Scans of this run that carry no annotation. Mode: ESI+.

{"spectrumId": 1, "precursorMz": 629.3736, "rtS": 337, "peaks": {"102.0661": 271, "113.0600": 131, "124.0802": 442, "131.0757": 76, "133.0851": 999, "144.0756": 351, "146.0920": 155, "155.0657": 79, "155.0982": 157, "166.0891": 276, "177.1115": 724, "178.1143": 76, "179.1254": 78, "188.1025": 209, "221.1371": 127, "248.0918": 82, "393.2061": 130, "437.2362": 97}}

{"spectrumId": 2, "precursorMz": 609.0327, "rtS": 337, "peaks": {"102.0660": 339, "111.0709": 153, "117.0872": 224, "124.0782": 426, "133.0853": 999, "134.0922": 155, "137.0661": 151, "144.0745": 404, "146.0934": 224, "147.0386": 160, "166.0881": 337, "175.0947": 207, "177.1110": 650, "179.0385": 146, "221.1328": 160, "233.0649": 195, "251.0900": 146, "544.3286": 158}}

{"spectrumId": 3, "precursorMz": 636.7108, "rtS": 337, "peaks": {"102.0671": 298, "122.0601": 138, "124.0798": 277, "129.1038": 135, "133.0845": 999, "134.0861": 191, "144.0753": 538, "146.0919": 457, "155.0966": 174, "166.0875": 314, "168.1098": 130, "177.1110": 700, "188.1000": 272, "199.1283": 180, "210.1143": 171, "221.1381": 342, "283.1716": 126, "349.1750": 160}}

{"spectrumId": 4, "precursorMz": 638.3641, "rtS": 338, "peaks": {"102.0649": 291, "117.0907": 88, "124.0756": 197, "131.0680": 108, "133.0820": 999, "144.0726": 292, "146.0891": 167, "152.0482": 88, "155.0947": 306, "159.0933": 131, "166.0822": 278, "175.0885": 109, "177.1060": 483, "188.0988": 88, "199.1192": 91, "221.1303": 106, "232.1207": 105, "602.0042": 306}}

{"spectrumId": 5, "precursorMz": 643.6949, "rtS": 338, "peaks": {"102.0659": 253, "124.0774": 268, "129.0975": 211, "131.0676": 122, "133.0821": 999, "144.0714": 583, "146.0897": 201, "155.0919": 207, "166.0829": 315, "175.0912": 180, "177.1062": 618, "188.0961": 218, "221.1289": 468, "254.1349": 131, "349.1783": 143, "393.2079": 122, "602.0073": 383, "603.0128": 150}}

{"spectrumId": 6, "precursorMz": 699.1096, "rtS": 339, "peaks": {"110.0677": 840, "120.0764": 748, "128.1018": 383, "129.0975": 275, "141.0972": 337, "169.0919": 540, "173.1230": 999, "187.1370": 325, "201.1163": 541, "209.0970": 420, "280.1323": 700, "286.1653": 250, "298.1288": 328, "365.2191": 362, "393.2103": 584, "478.2942": 244, "506.2939": 491, "607.3358": 328}}

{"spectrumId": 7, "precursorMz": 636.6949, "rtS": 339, "peaks": {"102.0643": 400, "124.0775": 459, "129.0964": 112, "131.0630": 164, "133.0819": 999, "133.1626": 97, "144.0721": 143, "146.0901": 363, "153.0732": 95, "155.0955": 157, "166.0854": 215, "175.0918": 186, "177.1067": 643, "185.1710": 93, "188.0990": 114, "196.0746": 87, "210.1094": 147, "388.4449": 90}}

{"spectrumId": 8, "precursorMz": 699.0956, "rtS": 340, "peaks": {"110.0657": 978, "120.0741": 634, "128.0999": 296, "169.0884": 479, "173.1187": 999, "181.0982": 267, "183.1028": 261, "187.1330": 366, "201.1123": 448, "209.0919": 408, "223.1422": 301, "251.1369": 352, "280.1248": 594, "298.1235": 316, "393.2043": 624, "476.2351": 261, "494.2453": 330, "506.2816": 392}}

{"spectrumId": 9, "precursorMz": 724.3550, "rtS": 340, "peaks": {"102.0494": 331, "110.0646": 731, "120.0738": 623, "128.0999": 369, "129.0966": 425, "169.0886": 450, "173.1187": 999, "189.0780": 446, "201.1141": 962, "207.0828": 427, "249.1071": 387, "280.1270": 373, "296.1827": 350, "322.1646": 310, "393.2032": 712, "476.2378": 320, "494.2506": 437, "706.3805": 306}}

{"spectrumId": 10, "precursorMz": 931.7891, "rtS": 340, "peaks": {"104.0475": 281, "110.0658": 500, "120.0739": 999, "129.0950": 491, "136.0680": 701, "159.1024": 295, "169.0874": 312, "187.0966": 391, "201.1110": 322, "251.1369": 307, "280.1196": 282, "296.1812": 416, "465.1028": 259, "565.3112": 278, "593.3063": 557, "594.3108": 359, "706.3873": 963, "931.7931": 701}}

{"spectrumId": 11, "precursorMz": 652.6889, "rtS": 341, "peaks": {"102.0619": 274, "111.0656": 153, "120.0750": 111, "124.0731": 228, "133.0785": 999, "144.0675": 179, "153.0623": 89, "155.0892": 123, "159.0739": 121, "177.1028": 343, "178.1181": 109, "212.1242": 137, "215.1324": 154, "221.1286": 159, "275.0356": 90, "346.6974": 91, "516.7569": 99, "601.9968": 94}}

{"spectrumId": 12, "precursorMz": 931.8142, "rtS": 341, "peaks": {"110.0683": 889, "120.0780": 959, "129.0987": 999, "136.0713": 764, "141.0982": 498, "159.1077": 410, "169.0925": 476, "187.1008": 419, "201.1178": 339, "205.1127": 403, "209.0961": 378, "223.1485": 408, "298.1335": 447, "385.2306": 343, "565.3330": 374, "593.3205": 526, "706.4042": 413, "931.8218": 548}}

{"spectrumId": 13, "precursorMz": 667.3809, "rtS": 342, "peaks": {"102.0647": 98, "120.0781": 87, "124.0800": 80, "129.0973": 80, "133.0821": 261, "144.0724": 83, "146.0867": 98, "155.0941": 50, "168.0999": 69, "177.1064": 155, "179.1169": 50, "239.1483": 45, "265.1606": 57, "456.9811": 49, "472.2346": 50, "539.9962": 69, "622.0112": 999, "623.0151": 135}}

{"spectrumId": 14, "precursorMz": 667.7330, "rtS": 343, "peaks": {"102.0677": 59, "133.0848": 169, "146.0974": 88, "155.0976": 78, "159.0899": 82, "173.1304": 86, "199.1213": 86, "271.1762": 57, "280.1361": 58, "318.1123": 53, "393.9672": 59, "477.9870": 59, "502.2498": 54, "540.0016": 101, "602.0196": 53, "622.0287": 999, "622.1034": 86, "623.0333": 260}}

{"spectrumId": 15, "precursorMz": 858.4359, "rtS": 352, "peaks": {"119.0505": 365, "120.0798": 789, "129.1012": 944, "136.0742": 634, "155.0823": 407, "185.1619": 999, "213.0921": 401, "213.1599": 606, "214.1628": 473, "230.1122": 498, "235.1404": 498, "284.1229": 592, "292.0735": 501, "312.2279": 393, "383.1931": 354, "471.3253": 518, "578.3156": 396, "750.3774": 401}}

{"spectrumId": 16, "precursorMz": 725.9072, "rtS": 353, "peaks": {"110.0717": 727, "120.0807": 507, "129.1017": 377, "166.1073": 257, "173.1244": 233, "181.1050": 259, "185.1639": 999, "186.1657": 350, "187.1448": 342, "209.1004": 279, "213.1570": 350, "215.1358": 246, "229.1146": 285, "296.1926": 385, "298.1421": 692, "308.1679": 296, "322.1900": 250, "393.2237": 409}}

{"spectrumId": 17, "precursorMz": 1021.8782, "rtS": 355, "peaks": {"155.0822": 232, "183.0750": 436, "189.0882": 181, "199.1080": 186, "201.0861": 999, "213.0863": 172, "284.1214": 338, "302.1352": 256, "330.1284": 441, "331.1310": 160, "395.1557": 186, "413.1639": 658, "431.1749": 407, "484.2009": 712, "485.2124": 352, "502.2135": 242, "589.2416": 392, "942.9718": 160}}

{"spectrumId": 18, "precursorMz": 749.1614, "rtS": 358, "peaks": {"103.0520": 169, "120.0797": 999, "129.1017": 560, "130.0652": 198, "136.0753": 414, "159.0912": 329, "173.1290": 188, "183.1490": 158, "187.1433": 178, "199.1023": 219, "201.1210": 229, "212.1015": 160, "226.1198": 184, "231.1208": 213, "267.1560": 165, "280.1715": 178, "315.1652": 165, "493.2751": 173}}

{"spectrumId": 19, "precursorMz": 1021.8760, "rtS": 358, "peaks": {"173.0936": 427, "183.0775": 478, "201.0853": 999, "235.1210": 299, "258.1093": 271, "266.1069": 267, "284.1238": 261, "330.1270": 312, "331.1288": 388, "403.1835": 273, "413.1653": 969, "414.1645": 325, "431.1772": 689, "466.1887": 284, "484.1993": 839, "485.1998": 348, "502.2116": 329, "628.2443": 256}}

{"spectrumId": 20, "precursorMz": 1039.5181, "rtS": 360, "peaks": {"120.0800": 664, "129.1017": 636, "130.0623": 217, "136.0772": 321, "159.0905": 999, "202.0848": 235, "228.1358": 269, "233.0947": 213, "260.1388": 217, "261.0888": 266, "276.1702": 228, "288.1329": 251, "316.1276": 279, "328.1971": 218, "484.1924": 234, "545.2344": 218, "674.7722": 256, "773.3506": 288}}

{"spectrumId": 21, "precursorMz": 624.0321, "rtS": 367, "peaks": {"477.9892": 53, "540.0052": 127, "558.0148": 48, "622.0292": 999}}

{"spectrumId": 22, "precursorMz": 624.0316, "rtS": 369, "peaks": {"477.9879": 51, "540.0052": 128, "558.0142": 41, "622.0289": 999}}

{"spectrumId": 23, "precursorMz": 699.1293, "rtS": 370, "peaks": {"110.0703": 316, "120.0792": 234, "132.1004": 192, "136.0744": 99, "161.0929": 99, "171.1126": 96, "173.1261": 117, "223.1534": 109, "226.1205": 143, "231.1673": 144, "249.1204": 102, "262.1288": 196, "280.1397": 999, "281.1461": 181, "345.6827": 106, "360.1514": 98, "365.2268": 136, "393.2216": 418}}

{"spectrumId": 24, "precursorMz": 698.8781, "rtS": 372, "peaks": {"110.0702": 501, "120.0794": 316, "121.0822": 156, "132.1014": 360, "136.0759": 177, "141.1008": 223, "152.0586": 140, "171.0759": 148, "223.1546": 261, "262.1283": 233, "268.1606": 144, "280.1404": 999, "281.1458": 155, "298.1382": 172, "365.2254": 459, "393.2211": 266, "591.3016": 203, "622.0186": 235}}

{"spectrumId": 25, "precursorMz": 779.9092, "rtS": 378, "peaks": {"120.0783": 706, "129.1016": 999, "130.0614": 650, "136.0766": 310, "143.1129": 274, "155.0794": 381, "159.0896": 938, "171.1157": 269, "173.0559": 269, "189.0859": 430, "212.1002": 511, "225.1061": 286, "228.1314": 271, "230.1457": 288, "249.1253": 322, "288.1318": 283, "314.1714": 266, "338.1075": 283}}

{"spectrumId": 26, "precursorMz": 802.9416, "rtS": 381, "peaks": {"110.0715": 531, "120.0802": 999, "129.1013": 554, "136.0754": 550, "155.0816": 309, "159.0898": 250, "169.0949": 240, "187.0868": 238, "187.1435": 243, "201.1223": 247, "213.0853": 268, "217.1318": 243, "233.1527": 379, "269.1277": 230, "276.1631": 263, "357.2219": 229, "706.4332": 306, "713.3795": 257}}

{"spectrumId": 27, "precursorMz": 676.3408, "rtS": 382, "peaks": {"104.0516": 342, "129.1020": 247, "146.0601": 125, "159.0932": 165, "188.0695": 517, "203.1190": 189, "205.0967": 243, "217.0787": 185, "217.1012": 158, "245.0951": 999, "246.0999": 136, "276.1313": 135, "316.1656": 156, "344.1634": 286, "364.1488": 247, "413.1852": 182, "532.2839": 132, "542.2227": 127}}

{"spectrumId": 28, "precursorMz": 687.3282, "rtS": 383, "peaks": {"104.0520": 645, "110.0718": 340, "129.1015": 582, "146.0610": 280, "187.1049": 328, "188.0714": 971, "189.0792": 266, "200.0993": 251, "203.1217": 330, "205.0963": 629, "217.0950": 239, "245.0938": 999, "344.1642": 480, "345.1656": 251, "540.0004": 258, "542.2211": 249, "602.0156": 334, "687.3316": 361}}

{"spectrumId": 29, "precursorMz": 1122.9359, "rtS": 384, "peaks": {"120.0800": 999, "159.0903": 159, "177.1013": 154, "186.1230": 161, "191.1172": 194, "199.0674": 171, "201.1041": 302, "217.0825": 174, "229.0993": 505, "271.1026": 169, "272.1067": 230, "341.1461": 349, "376.1678": 442, "454.2282": 202, "489.2508": 203, "490.2544": 169, "898.9617": 157, "972.9995": 155}}

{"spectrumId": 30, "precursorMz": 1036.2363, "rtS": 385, "peaks": {"120.0805": 707, "129.0995": 739, "136.0753": 999, "159.0931": 562, "203.0592": 302, "215.1392": 350, "216.1008": 398, "226.1155": 313, "229.1050": 416, "230.1216": 318, "261.1604": 366, "282.1359": 382, "339.2009": 594, "341.1449": 609, "350.1724": 615, "358.1744": 355, "376.1665": 951, "706.4305": 342}}

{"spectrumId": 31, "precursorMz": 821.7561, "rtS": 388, "peaks": {"110.0713": 437, "120.0796": 483, "129.1016": 999, "130.0621": 370, "136.0757": 462, "155.0810": 280, "159.0896": 446, "173.1270": 194, "186.1272": 207, "197.1279": 260, "201.1224": 267, "217.1398": 234, "235.1075": 189, "266.1167": 218, "325.1860": 244, "376.1677": 189, "422.1920": 199, "460.2243": 191}}

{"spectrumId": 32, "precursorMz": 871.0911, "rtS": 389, "peaks": {"110.0697": 396, "120.0805": 575, "129.1010": 999, "136.0736": 659, "143.0816": 209, "159.0918": 223, "171.1095": 304, "183.1517": 210, "185.0905": 267, "199.1081": 267, "201.1247": 311, "226.1215": 212, "229.1169": 233, "235.1227": 230, "244.0959": 239, "266.1215": 214, "561.3084": 269, "653.3464": 203}}

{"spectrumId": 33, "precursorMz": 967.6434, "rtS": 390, "peaks": {"120.0799": 767, "129.1019": 999, "136.0749": 163, "171.1116": 153, "181.0594": 168, "183.1112": 156, "187.1067": 596, "215.1005": 425, "228.1711": 190, "231.1697": 231, "243.1330": 235, "244.0931": 255, "261.1579": 161, "270.1064": 190, "330.1292": 168, "356.2267": 212, "390.1972": 177, "731.3856": 173}}

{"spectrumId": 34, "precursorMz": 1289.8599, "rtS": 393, "peaks": {"120.0803": 340, "129.1022": 999, "187.1076": 372, "215.1020": 271, "228.1700": 333, "231.1706": 208, "233.1637": 356, "243.1316": 329, "244.0919": 386, "261.1595": 382, "344.1459": 237, "356.2289": 290, "357.1773": 177, "390.2017": 301, "457.2304": 161, "462.1287": 160, "577.1511": 159, "731.3933": 171}}

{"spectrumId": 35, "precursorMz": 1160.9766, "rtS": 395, "peaks": {"102.0531": 160, "120.0794": 374, "129.1018": 999, "187.1061": 489, "197.1296": 161, "215.1026": 363, "215.1389": 231, "228.1689": 347, "231.0594": 199, "233.1637": 300, "243.1327": 298, "244.0930": 466, "261.1559": 333, "326.1364": 215, "344.1430": 188, "356.2282": 159, "357.1746": 257, "787.4197": 200}}

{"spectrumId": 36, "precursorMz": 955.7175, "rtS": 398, "peaks": {"103.0519": 207, "104.0515": 194, "120.0808": 796, "129.1019": 999, "136.0756": 299, "159.0933": 181, "186.1206": 276, "198.0889": 178, "205.0953": 281, "231.1012": 224, "233.0644": 223, "243.1331": 185, "259.1067": 321, "331.1608": 202, "477.2435": 236, "630.4207": 195, "716.9374": 434, "823.5016": 246}}

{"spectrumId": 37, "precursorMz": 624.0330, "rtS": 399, "peaks": {"477.9890": 44, "540.0059": 120, "558.0154": 41, "622.0298": 999}}

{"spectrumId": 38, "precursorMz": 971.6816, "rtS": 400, "peaks": {"102.0539": 348, "120.0800": 999, "129.1016": 739, "159.0934": 189, "187.1058": 236, "199.0692": 183, "213.0853": 226, "215.1025": 225, "216.0971": 189, "229.1165": 197, "231.1731": 173, "235.1093": 172, "244.0921": 183, "261.1604": 222, "328.1553": 166, "347.1740": 166, "716.4478": 168, "756.3599": 171}}

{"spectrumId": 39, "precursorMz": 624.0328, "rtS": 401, "peaks": {"477.9884": 51, "540.0056": 112, "622.0295": 999}}

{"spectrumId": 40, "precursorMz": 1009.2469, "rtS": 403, "peaks": {"101.0706": 229, "110.0692": 223, "120.0800": 999, "129.1010": 998, "171.1133": 231, "173.1284": 243, "205.0987": 240, "216.0972": 516, "240.1334": 338, "242.1470": 435, "259.1051": 393, "477.2368": 269, "716.4458": 262, "716.9387": 359, "823.5008": 393, "824.0037": 278, "840.3890": 305, "889.0441": 361}}

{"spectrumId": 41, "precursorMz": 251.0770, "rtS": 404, "peaks": {"115.9589": 111, "121.0299": 172, "130.0111": 146, "136.9678": 74, "139.0143": 130, "149.0249": 999, "160.9948": 89, "163.0071": 107, "166.9799": 185, "175.9872": 91, "177.0562": 61, "180.9563": 72, "184.9879": 112, "186.0039": 186, "194.9848": 90, "195.0129": 154, "204.9637": 63, "220.9518": 113}}

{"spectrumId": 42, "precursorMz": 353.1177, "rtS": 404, "peaks": {"93.9891": 76, "102.9944": 77, "130.0106": 141, "132.1035": 79, "139.0157": 107, "149.0241": 249, "150.0275": 69, "167.9972": 179, "177.0031": 199, "186.0080": 440, "195.0139": 999, "204.0188": 567, "207.0345": 92, "209.0289": 82, "222.9913": 65, "223.0451": 137, "251.0249": 63, "269.0341": 70}}

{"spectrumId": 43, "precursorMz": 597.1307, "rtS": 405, "peaks": {"149.0233": 58, "177.0506": 59, "189.0274": 102, "233.0139": 101, "243.0583": 57, "251.0252": 207, "269.0334": 130, "281.0521": 750, "282.0542": 94, "299.0623": 999, "300.0654": 247, "301.0753": 81, "317.0748": 314, "318.0811": 54, "331.0036": 52, "375.0396": 114, "393.0500": 116, "394.0579": 59}}

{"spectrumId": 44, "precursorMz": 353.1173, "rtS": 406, "peaks": {"112.0038": 134, "121.0032": 107, "130.0096": 154, "133.0633": 103, "139.0152": 177, "149.0238": 545, "167.9971": 195, "177.0008": 182, "177.0546": 190, "186.0089": 226, "189.0221": 141, "195.0136": 999, "197.0098": 92, "204.0191": 331, "207.0363": 120, "209.0333": 127, "223.0463": 121, "238.9224": 122}}

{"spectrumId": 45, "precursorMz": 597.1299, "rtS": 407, "peaks": {"149.0245": 82, "152.0576": 58, "225.0460": 94, "245.0807": 66, "251.0242": 223, "269.0349": 114, "281.0519": 844, "282.0593": 71, "287.0401": 86, "293.3534": 63, "299.0622": 999, "300.0663": 129, "312.9906": 61, "317.0745": 307, "318.0770": 88, "393.0506": 127, "412.0596": 61, "554.2388": 59}}

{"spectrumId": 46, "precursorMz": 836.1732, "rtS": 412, "peaks": {"110.0709": 529, "120.0795": 893, "129.1017": 999, "130.0660": 184, "136.0748": 543, "155.0845": 166, "159.0914": 339, "166.0629": 234, "169.0975": 201, "169.1301": 161, "185.0894": 186, "199.1047": 162, "201.1228": 215, "209.1025": 224, "213.0864": 260, "237.1341": 229, "284.1248": 313, "356.1443": 154}}

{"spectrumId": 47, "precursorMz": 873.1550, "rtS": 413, "peaks": {"110.0695": 341, "120.0795": 475, "125.0720": 191, "129.1013": 999, "132.0825": 319, "136.0742": 603, "159.0912": 516, "159.1100": 393, "169.0989": 285, "171.1108": 236, "200.1015": 232, "201.0837": 210, "201.1232": 242, "215.1378": 207, "254.1135": 253, "257.1214": 185, "474.2427": 188, "745.0695": 207}}

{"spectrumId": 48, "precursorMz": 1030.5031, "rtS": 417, "peaks": {"104.0521": 354, "120.0805": 470, "130.0644": 159, "147.1135": 202, "159.0907": 999, "233.1619": 178, "245.0941": 708, "246.1788": 166, "344.1626": 497, "347.2273": 567, "431.1931": 208, "475.2858": 452, "542.2257": 203, "560.2374": 223, "574.3553": 165, "667.3327": 154, "707.3023": 237, "737.4176": 195}}

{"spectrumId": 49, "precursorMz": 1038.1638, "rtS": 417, "peaks": {"104.0528": 416, "110.0699": 324, "120.0812": 395, "121.0838": 313, "129.0671": 259, "129.1009": 593, "130.0635": 423, "147.1121": 345, "148.1160": 271, "159.0897": 999, "160.0943": 374, "215.1157": 263, "245.0928": 986, "344.1617": 866, "345.1618": 263, "413.1864": 372, "431.2027": 278, "1038.1659": 753}}

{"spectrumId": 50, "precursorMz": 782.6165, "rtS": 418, "peaks": {"104.0531": 244, "120.0797": 401, "129.1015": 999, "130.0641": 187, "130.1075": 179, "136.0765": 610, "155.0807": 216, "159.0900": 324, "183.1496": 175, "187.1427": 196, "189.0860": 225, "213.0879": 252, "216.0950": 249, "226.0806": 186, "230.1144": 178, "242.1476": 189, "285.1314": 203, "286.1384": 264}}

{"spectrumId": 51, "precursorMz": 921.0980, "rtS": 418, "peaks": {"120.0796": 662, "129.1013": 999, "136.0748": 724, "137.0794": 237, "144.0653": 218, "156.0751": 222, "159.0910": 489, "169.0985": 314, "183.1471": 376, "217.0760": 241, "217.1343": 307, "226.0817": 261, "226.1146": 437, "244.0898": 388, "326.1663": 263, "369.1406": 263, "442.2293": 237, "496.2455": 220}}

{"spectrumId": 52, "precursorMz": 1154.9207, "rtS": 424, "peaks": {"101.0728": 225, "110.0710": 228, "120.0807": 444, "129.1020": 999, "130.0637": 307, "136.0749": 243, "159.0900": 362, "185.0913": 205, "186.0878": 202, "198.0878": 217, "201.1177": 225, "275.1656": 301, "284.1181": 208, "341.2189": 192, "356.1672": 210, "514.2177": 217, "893.9860": 247, "1018.8205": 208}}

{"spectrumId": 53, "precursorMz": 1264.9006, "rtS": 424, "peaks": {"120.0798": 533, "121.0839": 217, "129.1017": 999, "130.1052": 350, "136.0751": 273, "159.0886": 201, "183.1434": 298, "200.1371": 235, "275.1692": 235, "312.1508": 256, "314.1817": 193, "457.2811": 220, "484.2014": 268, "485.2764": 264, "514.2028": 218, "836.4218": 201, "894.4965": 261, "895.4858": 250}}

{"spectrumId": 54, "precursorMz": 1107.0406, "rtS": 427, "peaks": {"120.0804": 466, "129.1013": 999, "130.0633": 171, "136.0743": 415, "159.0883": 454, "187.1423": 166, "200.1434": 193, "201.1235": 188, "213.0877": 291, "213.1602": 170, "258.1130": 222, "288.1346": 189, "370.2152": 175, "496.2077": 168, "511.2542": 218, "514.2037": 180, "573.3364": 171, "769.6535": 174}}

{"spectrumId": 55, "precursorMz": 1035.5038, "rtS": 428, "peaks": {"104.0512": 422, "110.0734": 361, "120.0799": 857, "129.1014": 376, "136.0767": 415, "143.1209": 304, "155.0768": 415, "159.0904": 999, "187.1075": 395, "188.1416": 302, "213.0842": 321, "226.1227": 430, "243.1371": 520, "245.0946": 356, "251.1460": 390, "306.1576": 312, "341.2185": 314, "752.4171": 304}}

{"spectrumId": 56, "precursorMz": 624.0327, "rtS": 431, "peaks": {"477.9879": 59, "540.0051": 121, "558.0161": 42, "622.0288": 999}}

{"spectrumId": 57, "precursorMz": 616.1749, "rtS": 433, "peaks": {"430.7480": 19, "498.1547": 33, "499.1457": 18, "555.1606": 49, "556.1647": 37, "557.1628": 409, "558.1651": 158, "558.3419": 18, "559.1649": 48, "598.1565": 27, "614.1776": 109, "614.3167": 20, "616.1750": 999}}

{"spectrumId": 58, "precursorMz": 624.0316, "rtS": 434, "peaks": {"477.9885": 49, "540.0046": 122, "558.0152": 41, "622.0290": 999}}

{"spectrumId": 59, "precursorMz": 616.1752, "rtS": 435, "peaks": {"498.1458": 39, "499.1564": 20, "543.1557": 16, "555.1664": 25, "556.1641": 18, "557.1614": 389, "558.1635": 120, "559.1711": 43, "614.1797": 89, "616.1749": 999}}

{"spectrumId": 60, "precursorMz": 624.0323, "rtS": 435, "peaks": {"477.9878": 52, "540.0058": 124, "622.0292": 999}}

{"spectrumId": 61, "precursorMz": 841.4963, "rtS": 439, "peaks": {"120.0794": 755, "129.0664": 271, "129.1010": 739, "130.0640": 262, "132.0776": 281, "136.0743": 999, "153.1023": 255, "157.0968": 339, "159.0914": 730, "167.0858": 293, "183.1471": 417, "185.0927": 255, "200.1364": 353, "226.1162": 552, "229.1069": 288, "237.1288": 274, "616.1785": 623, "617.1743": 272}}

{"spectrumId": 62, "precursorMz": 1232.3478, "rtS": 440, "peaks": {"120.0811": 510, "129.1015": 230, "130.0682": 232, "136.0750": 535, "137.0804": 220, "138.0521": 254, "159.0921": 261, "169.0667": 215, "213.1640": 305, "230.1341": 206, "235.1106": 206, "366.1333": 230, "397.2121": 225, "571.1761": 508, "615.1653": 999, "616.1708": 331, "1101.3505": 203, "1232.3478": 261}}

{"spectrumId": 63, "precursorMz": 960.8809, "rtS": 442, "peaks": {"110.0730": 284, "120.0824": 238, "129.1010": 999, "130.0654": 177, "136.0755": 830, "139.0847": 241, "159.0912": 649, "169.1337": 178, "173.1271": 215, "183.1485": 542, "186.1223": 213, "201.1254": 209, "211.1437": 216, "238.1181": 291, "256.1245": 224, "339.2013": 177, "341.2188": 286, "369.2068": 256}}

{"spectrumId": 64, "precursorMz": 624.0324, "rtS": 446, "peaks": {"477.9877": 41, "540.0043": 112, "558.0142": 43, "622.0287": 999}}

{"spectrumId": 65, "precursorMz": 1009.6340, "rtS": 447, "peaks": {"120.0804": 999, "129.1010": 421, "136.0752": 781, "157.1337": 245, "183.1479": 482, "185.1256": 352, "204.1332": 416, "211.1418": 365, "217.0629": 259, "242.1475": 310, "244.0907": 601, "284.1943": 440, "315.1277": 641, "326.1686": 597, "454.2283": 278, "794.4001": 409, "795.4072": 257, "907.4801": 312}}

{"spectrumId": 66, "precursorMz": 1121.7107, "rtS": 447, "peaks": {"120.0799": 839, "129.1025": 376, "136.0761": 699, "157.1304": 270, "183.1489": 617, "204.1342": 399, "242.1495": 304, "244.0925": 659, "258.1103": 288, "314.1179": 421, "315.1282": 844, "326.1705": 999, "428.2098": 363, "454.2292": 456, "631.3366": 295, "794.4031": 537, "907.4841": 481, "1020.5674": 304}}

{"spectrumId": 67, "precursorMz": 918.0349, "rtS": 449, "peaks": {"120.0801": 897, "129.1008": 639, "136.0748": 999, "183.1499": 365, "185.1290": 290, "199.1807": 229, "204.1332": 362, "221.1262": 278, "242.1501": 309, "244.0918": 402, "258.1107": 215, "284.1961": 363, "315.1307": 357, "326.1702": 499, "388.2541": 252, "454.2328": 262, "631.3428": 259, "794.4012": 479}}

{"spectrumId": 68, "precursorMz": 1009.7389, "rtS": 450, "peaks": {"110.0694": 261, "120.0795": 788, "129.1020": 660, "136.0759": 999, "183.1481": 452, "204.1332": 370, "211.1426": 288, "217.0632": 377, "244.0930": 488, "314.1142": 499, "315.1273": 571, "326.1698": 537, "428.2140": 303, "454.2296": 307, "525.2618": 290, "794.4055": 401, "795.4050": 312, "907.4879": 322}}

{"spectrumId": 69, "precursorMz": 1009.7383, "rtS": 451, "peaks": {"120.0806": 999, "129.1025": 990, "136.0751": 903, "157.1316": 485, "183.1480": 901, "185.1249": 471, "204.1330": 354, "211.1416": 455, "217.0660": 534, "242.1500": 397, "244.0913": 857, "314.1181": 380, "315.1309": 742, "326.1700": 764, "454.2288": 622, "525.2664": 447, "794.4075": 569, "907.4861": 432}}

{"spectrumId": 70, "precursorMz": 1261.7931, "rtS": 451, "peaks": {"120.0807": 438, "183.1487": 346, "204.1354": 423, "284.1948": 341, "314.1172": 590, "315.1288": 685, "326.1702": 999, "427.1963": 357, "429.1754": 538, "454.2292": 478, "631.3354": 538, "741.3201": 441, "794.4006": 863, "795.4101": 365, "907.4861": 611, "1020.5692": 387, "1091.5996": 456, "1092.6101": 324}}

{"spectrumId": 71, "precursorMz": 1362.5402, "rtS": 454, "peaks": {"120.0808": 185, "240.0980": 151, "272.1706": 168, "284.0692": 200, "302.0803": 750, "303.0811": 157, "320.0902": 437, "415.1622": 615, "433.1730": 474, "484.2502": 999, "485.2515": 281, "562.2133": 294, "587.2567": 187, "644.2805": 304, "645.2850": 132, "761.3090": 184, "772.3411": 190, "919.4119": 147}}

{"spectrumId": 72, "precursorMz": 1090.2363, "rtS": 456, "peaks": {"120.0803": 999, "129.1009": 360, "173.1282": 295, "185.1281": 254, "233.0558": 275, "258.1073": 305, "272.1713": 301, "284.0700": 420, "302.0804": 834, "311.1342": 261, "320.0895": 722, "415.1632": 495, "433.1748": 500, "484.2476": 732, "587.2566": 294, "644.2812": 615, "772.3417": 392, "919.4084": 325}}

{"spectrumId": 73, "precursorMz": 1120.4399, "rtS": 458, "peaks": {"120.0807": 999, "121.0837": 265, "129.1021": 656, "136.0733": 496, "168.0650": 333, "183.1481": 878, "201.1230": 367, "204.1347": 409, "258.1032": 365, "314.1145": 331, "315.1601": 274, "326.1678": 700, "428.2047": 335, "454.2227": 333, "591.2747": 325, "632.3360": 305, "794.3979": 314, "907.4926": 299}}

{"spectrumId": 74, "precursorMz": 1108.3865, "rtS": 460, "peaks": {"120.0797": 466, "129.1011": 931, "132.0850": 339, "136.0750": 999, "159.0906": 685, "174.1286": 320, "177.1078": 309, "187.0672": 379, "228.1316": 401, "230.1145": 276, "236.1847": 276, "242.0927": 403, "249.1576": 317, "256.0979": 311, "277.1553": 290, "286.1465": 271, "302.0768": 271, "716.3298": 317}}

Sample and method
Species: Homo sapiens
Instrument: maXis
Method: aqueous extract, maXis
Material: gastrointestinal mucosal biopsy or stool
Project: Human dataset
Keywords: Human, Gastrointestinal tract
